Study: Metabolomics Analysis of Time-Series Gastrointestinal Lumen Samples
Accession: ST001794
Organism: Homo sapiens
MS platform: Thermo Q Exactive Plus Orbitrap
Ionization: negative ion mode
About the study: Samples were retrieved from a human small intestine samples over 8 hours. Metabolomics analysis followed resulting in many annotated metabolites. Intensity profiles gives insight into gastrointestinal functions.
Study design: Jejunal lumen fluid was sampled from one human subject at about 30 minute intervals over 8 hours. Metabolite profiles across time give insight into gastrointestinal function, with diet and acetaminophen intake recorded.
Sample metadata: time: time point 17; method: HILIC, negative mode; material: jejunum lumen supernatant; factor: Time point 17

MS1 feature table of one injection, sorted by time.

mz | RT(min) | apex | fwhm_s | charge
173.092 | 8.54 | 9.7e4 | 3 | -
345.177 | 8.54 | 9.5e4 | 3 | 1
365.146 | 8.54 | 8.1e4 | 3 | 1
287.135 | 8.54 | 4.3e5 | 2 | 1
102.955 | 8.54 | 1.4e5 | 7 | -
388.171 | 8.54 | 7.6e4 | 2 | 1
428.140 | 8.55 | 3.9e5 | 3 | 1
290.087 | 8.55 | 2.5e5 | 3 | 1
267.098 | 8.55 | 1.5e5 | 3 | 1
470.224 | 8.55 | 1.1e5 | 5 | 1
445.130 | 8.55 | 8.1e4 | 3 | -
244.129 | 8.55 | 2.9e5 | 3 | 1
387.113 | 8.56 | 1.1e5 | 3 | 1
145.060 | 8.57 | 4.5e5 | 3 | 1
213.048 | 8.57 | 1.3e5 | 3 | -
403.182 | 8.57 | 2.9e5 | 3 | 1
119.033 | 8.57 | 8.0e4 | 25 | -
116.927 | 8.59 | 3.5e5 | 2 | -
260.124 | 8.59 | 2.8e5 | 3 | 1
231.098 | 8.59 | 2.3e5 | 3 | 1
239.076 | 8.59 | 1.8e5 | 3 | 1
316.150 | 8.59 | 3.6e5 | 8 | 1
136.862 | 8.60 | 8.2e4 | 59 | -
116.927 | 8.60 | 3.8e5 | 3 | -
243.098 | 8.60 | 3.4e5 | 3 | 1
102.955 | 8.60 | 1.6e5 | 2 | -
308.124 | 8.60 | 1.4e5 | 3 | 1
115.919 | 8.60 | 1.3e5 | 9 | -
75.007 | 8.61 | 1.1e5 | 3 | -
189.087 | 8.61 | 3.8e5 | 3 | 1
208.933 | 8.61 | 2.3e5 | 13 | -
172.956 | 8.61 | 2.2e5 | 13 | -
174.955 | 8.61 | 9.7e4 | 15 | -
190.927 | 8.61 | 7.4e4 | 10 | -
61.987 | 8.62 | 1.9e5 | 3 | -
248.960 | 8.62 | 1.5e5 | 12 | 1
210.930 | 8.62 | 1.0e5 | 13 | -
316.947 | 8.62 | 8.2e4 | 12 | -
180.972 | 8.62 | 7.9e4 | 13 | -
304.150 | 8.63 | 3.7e5 | 3 | 1
